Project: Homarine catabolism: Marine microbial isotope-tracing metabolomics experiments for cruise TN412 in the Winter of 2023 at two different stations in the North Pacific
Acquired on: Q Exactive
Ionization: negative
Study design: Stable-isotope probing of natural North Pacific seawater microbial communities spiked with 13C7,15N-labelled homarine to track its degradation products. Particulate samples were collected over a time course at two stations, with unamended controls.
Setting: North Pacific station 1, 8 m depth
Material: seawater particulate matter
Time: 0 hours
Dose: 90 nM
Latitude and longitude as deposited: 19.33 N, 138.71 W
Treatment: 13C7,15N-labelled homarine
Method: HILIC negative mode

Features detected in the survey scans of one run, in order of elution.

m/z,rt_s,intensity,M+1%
560.877,461,2.4e4,-
114.935,462,3.6e4,-
221.154,463,3.9e4,-
72.992,463,2.5e4,-
146.024,464,5.9e4,-
215.010,464,3.6e4,-
130.086,465,6.9e4,-
180.052,466,5.1e4,-
61.017,469,1.9e5,-
80.916,470,3.8e4,-
188.092,471,3.7e4,-
167.057,472,1.7e5,-
123.901,472,3.2e4,-
129.055,472,3.0e4,-
377.143,472,3.5e4,-
99.044,472,3.2e4,-
138.941,473,2.5e4,-
94.992,474,4.7e4,-
283.629,474,3.8e4,-
96.969,475,3.0e4,-
96.008,475,2.7e4,-
61.027,476,8.7e4,-
123.907,476,2.3e4,-
214.080,477,1.4e5,-
157.012,477,4.2e4,-
72.992,477,2.9e4,-
83.024,478,1.9e5,-
109.040,478,1.4e5,-
91.029,478,1.2e5,-
107.035,478,1.1e5,-
132.056,478,8.3e4,-
114.935,478,5.5e4,-
61.037,479,4.0e4,-
221.155,479,3.3e4,-
169.098,482,2.0e5,-
163.061,482,3.2e4,-
116.071,483,9.9e4,-
119.034,483,5.5e4,-
161.045,483,4.7e4,-
101.023,483,4.1e4,-
473.283,483,4.0e4,-
61.008,483,4.1e4,-
178.072,484,1.0e5,-
154.087,484,3.7e4,-
204.913,487,2.2e5,-
78.918,487,2.0e5,-
244.906,487,1.9e5,-
61.002,487,1.7e5,-
112.985,487,1.6e5,-
222.970,487,1.2e5,-
101.980,487,1.2e5,-
103.998,487,1.1e5,-
239.114,487,8.5e4,-
117.928,487,8.4e4,-
293.176,487,7.3e4,-
140.965,487,7.3e4,-
72.992,487,7.1e4,-
61.010,487,5.1e4,-
238.128,487,4.2e4,-
123.954,487,3.5e4,-
206.046,488,1.1e5,-
88.987,488,4.9e4,-
130.086,488,3.8e4,-
123.901,489,4.0e4,-
114.935,492,5.5e4,-
215.010,492,3.5e4,-
128.034,493,5.7e4,-
473.283,494,2.8e4,-
135.944,495,1.6e5,-
272.019,495,7.3e4,-
137.940,496,7.2e4,-
212.876,497,4.1e4,-
123.901,497,3.4e4,-
188.092,497,3.2e4,-
80.916,498,4.7e4,-
159.029,499,1.0e5,-
123.909,499,2.3e4,-
107.049,501,4.0e4,-
112.985,501,3.1e4,-
61.036,503,8.0e4,-
148.112,504,4.1e4,-
226.910,505,3.8e4,-
150.016,506,6.8e4,-
267.074,506,3.0e4,-
222.970,506,3.0e4,-
109.040,507,7.9e4,-
79.956,507,7.0e4,-
212.017,507,4.2e4,-
61.005,508,4.9e4,-
101.023,508,4.0e4,-
74.990,508,3.2e4,-
212.132,509,4.3e4,-
61.036,512,6.8e4,-
221.154,512,2.7e4,-
61.002,513,2.3e5,-
109.005,513,9.2e4,-
126.986,513,6.3e4,-
107.049,513,3.5e4,-
212.876,514,4.2e4,-
133.032,514,2.6e4,-
107.035,515,7.9e4,-
91.029,515,7.6e4,-
109.040,515,3.5e4,-
61.027,516,7.7e4,-
129.055,516,3.6e4,-
239.107,518,2.8e4,-
61.001,519,1.5e5,-
114.935,519,5.0e4,-
355.098,520,3.6e4,-
211.278,521,3.5e4,-
123.911,522,1.9e4,-
61.027,523,7.9e4,-
61.004,523,5.5e4,-
140.071,523,3.1e4,-
171.138,524,4.5e4,-
150.016,524,4.1e4,-
560.877,524,2.4e4,-
164.035,525,5.4e4,-
194.939,525,4.2e4,-
155.001,526,6.2e4,-
94.037,526,3.2e4,-
123.958,526,2.4e4,-
212.131,527,4.4e4,-
114.935,527,4.1e4,-
174.954,527,2.7e4,-
85.028,528,1.1e5,-
101.980,528,2.3e4,-
238.128,529,2.5e4,-
86.024,531,4.2e4,-
377.143,531,3.5e4,-
146.045,532,8.3e4,-
144.975,532,3.1e4,-
143.070,532,3.0e4,-
246.930,532,2.9e4,-
174.954,533,3.2e4,-
61.027,534,8.1e4,-
127.947,534,3.4e4,-
141.001,535,1.3e5,-
95.979,536,1.7e5,-
194.906,536,6.6e4,-
112.998,536,5.0e4,-
93.019,536,3.7e4,-
106.040,537,2.2e5,-
210.059,537,1.1e5,-
284.268,537,5.4e4,-
114.935,537,4.6e4,-
268.071,537,4.3e4,-
199.170,537,3.8e4,-
215.009,538,4.3e4,-
87.008,538,3.3e4,-
74.993,539,1.4e5,-
86.024,539,4.3e4,-
160.097,540,5.5e4,-
80.916,540,4.6e4,-
172.023,541,1.6e5,-
95.975,541,7.6e4,-
361.130,541,4.2e4,-
94.992,541,4.1e4,-
170.996,542,1.3e5,-
92.049,542,1.2e5,-
212.017,542,9.9e4,-
133.015,542,7.8e4,-
61.018,542,5.7e4,-
226.908,542,3.5e4,-
133.032,542,2.3e4,-
109.005,543,4.6e4,-
339.086,543,3.9e4,-
228.070,543,3.6e4,-
61.027,544,6.4e4,-
88.987,544,5.0e4,-
115.003,545,3.5e4,-
102.055,546,1.1e5,-
283.630,546,4.6e4,-
239.113,546,2.8e4,-
184.007,547,6.2e4,-
101.023,547,5.8e4,-
212.130,547,4.7e4,-
214.080,548,1.8e5,-
114.935,548,6.4e4,-
137.035,548,5.9e4,-
173.957,548,5.4e4,-
212.876,549,3.9e4,-
61.036,551,8.6e4,-
65.013,551,4.7e4,-
161.045,551,4.4e4,-
93.045,551,4.1e4,-
116.959,551,4.1e4,-
144.975,551,3.8e4,-
211.278,552,4.7e4,-
134.972,552,2.6e4,-
194.939,554,5.1e4,-
123.901,554,4.5e4,-
61.017,554,2.0e5,-
154.947,554,1.6e5,-
293.176,554,5.4e4,-
316.089,554,4.2e4,-
109.040,555,4.3e4,-
253.093,556,2.0e5,-
134.960,556,3.4e4,-
79.956,557,4.0e4,-
112.984,557,3.1e4,-
377.143,557,2.3e4,-
180.958,559,7.2e4,-
96.976,560,1.2e5,-
140.965,560,7.8e4,-
116.071,560,4.9e4,-
96.984,561,3.3e4,-
92.024,561,2.5e4,-
112.998,562,2.4e4,-
115.003,563,3.0e4,-
61.027,564,7.7e4,-
146.045,564,5.2e4,-
250.037,564,5.1e4,-
96.959,565,4.5e4,-
148.112,565,4.4e4,-
109.040,565,1.0e5,-
163.896,565,9.7e4,-
165.894,565,8.3e4,-
94.992,565,4.4e4,-
267.963,565,4.0e4,-
151.025,566,1.7e5,-
118.910,566,5.8e4,-
269.961,567,4.5e4,-
169.849,568,5.5e4,-
212.133,568,5.2e4,-
356.876,571,9.3e4,-
181.842,571,6.2e4,-
286.731,572,7.9e4,-
208.110,572,5.8e4,-
179.844,572,5.6e4,-
263.924,574,1.5e5,-
298.686,574,1.2e5,-
292.005,575,1.4e5,-
267.920,575,1.2e5,-
78.905,575,8.1e4,-
167.851,575,5.7e4,-
214.081,576,1.6e5,-
290.007,576,1.4e5,-
296.689,576,1.1e5,-
61.036,576,8.9e4,-
198.799,576,8.8e4,-
261.742,576,6.9e4,-
207.899,576,5.9e4,-
265.922,576,2.3e5,-
141.922,576,7.9e4,-
356.858,576,6.5e4,-
179.867,577,1.4e5,-
61.027,577,1.1e5,-
138.019,577,1.0e5,-
280.714,577,7.3e4,-
375.772,578,6.8e4,-
123.961,578,4.6e4,-
205.901,579,1.2e5,-
78.931,579,8.3e4,-
390.821,579,8.1e4,-
143.920,579,7.9e4,-
332.860,579,7.4e4,-
371.775,579,6.2e4,-
274.823,580,1.1e5,-
373.774,580,9.3e4,-
174.906,580,5.6e4,-
101.060,581,2.0e5,-
376.867,581,1.1e5,-
392.820,581,7.6e4,-
151.039,581,6.1e4,-
61.002,582,1.3e5,-
330.862,582,7.1e4,-
255.882,582,6.8e4,-
245.808,582,5.7e4,-
123.916,582,5.3e4,-
179.844,583,8.8e4,-
268.732,583,7.6e4,-
265.738,584,1.8e5,-
175.871,584,1.3e5,-
374.869,584,1.1e5,-
276.821,584,8.8e4,-
80.929,585,1.1e5,-
261.742,585,5.5e4,-
300.684,586,7.1e4,-
181.842,587,8.3e4,-
278.716,587,5.8e4,-
393.913,587,3.9e4,-
218.896,589,2.0e5,-
95.975,589,4.6e4,-
96.959,589,4.4e4,-
123.962,589,3.7e4,-
286.731,590,8.7e4,-
169.849,590,6.9e4,-
184.007,590,6.7e4,-
80.903,590,6.4e4,-
129.091,590,1.1e5,-
203.903,590,6.8e4,-
167.851,590,6.3e4,-
207.899,591,6.0e4,-
356.876,592,1.2e5,-
220.894,592,1.1e5,-
200.823,593,6.1e4,-
74.993,594,2.1e5,-
216.898,594,1.2e5,-
284.733,594,7.8e4,-
117.091,594,7.7e4,-
358.874,595,1.5e5,-
137.940,595,4.3e4,-
414.164,596,7.8e4,-
61.027,596,7.4e4,-
123.917,596,3.1e4,-
61.036,597,1.1e5,-
61.004,597,7.2e4,-
267.963,597,4.2e4,-
222.818,597,3.5e4,-
269.961,598,4.7e4,-
118.910,599,6.6e4,-
98.024,599,5.7e4,-
212.133,599,4.4e4,-
87.008,599,3.4e4,-
93.018,599,3.3e4,-
151.039,600,5.8e4,-
339.905,600,4.3e4,-
210.059,601,9.5e4,-
337.906,601,9.2e4,-
120.908,601,6.9e4,-
283.638,601,4.8e4,-
76.990,601,4.4e4,-
162.959,601,4.1e4,-
163.896,602,1.1e5,-
165.894,602,8.9e4,-
90.970,603,2.0e5,-
214.081,603,1.7e5,-
116.959,603,3.5e4,-
132.983,604,4.6e4,-
140.965,605,9.1e4,-
61.027,605,7.8e4,-
333.020,605,5.3e4,-
335.018,605,4.6e4,-
157.011,605,4.4e4,-
148.112,605,4.3e4,-
228.070,605,3.0e4,-
161.045,605,2.9e4,-
83.024,606,1.1e5,-
109.040,606,9.7e4,-
167.057,606,9.0e4,-
86.024,606,7.5e4,-
180.958,606,6.0e4,-
91.029,606,5.2e4,-
206.047,606,5.2e4,-
156.942,606,5.0e4,-
134.960,606,4.4e4,-
75.993,606,4.3e4,-
127.076,606,3.8e4,-
116.928,607,1.7e5,-
253.093,607,1.3e5,-
172.957,607,1.2e5,-
122.967,607,6.1e4,-
154.947,607,5.1e4,-
268.072,607,4.4e4,-
152.035,608,2.6e4,-
117.928,608,2.6e4,-
212.876,609,4.7e4,-
212.018,609,4.6e4,-
80.011,609,4.4e4,-
171.066,610,9.0e4,-
71.013,610,4.8e4,-
260.981,610,4.0e4,-
79.956,612,3.7e4,-
123.901,613,6.0e4,-
258.983,614,4.6e4,-
103.998,615,8.7e4,-
224.013,615,5.1e4,-
111.019,615,2.6e4,-
211.278,616,3.9e4,-
283.630,616,3.6e4,-
140.071,616,3.3e4,-
293.177,616,2.9e4,-
94.956,616,2.2e4,-
215.033,617,8.2e4,-
194.906,617,3.8e4,-
199.805,618,1.6e5,-
135.894,618,1.2e5,-
184.927,618,1.1e5,-
209.949,618,8.7e4,-
119.946,618,7.0e4,-
146.024,618,4.5e4,-
129.055,618,3.5e4,-
135.970,619,4.3e4,-
74.024,619,3.3e4,-
113.060,619,2.6e4,-
284.268,620,3.4e4,-
187.097,621,2.0e5,-
61.115,621,1.6e5,-
165.019,621,5.5e4,-
212.960,621,3.4e4,-
326.007,622,6.7e4,-
128.900,622,4.6e4,-
218.896,622,3.2e4,-
170.833,622,2.7e4,-
108.937,622,2.5e4,-
150.055,623,7.8e4,-
242.104,623,6.9e4,-
172.948,623,4.9e4,-
306.013,623,4.2e4,-
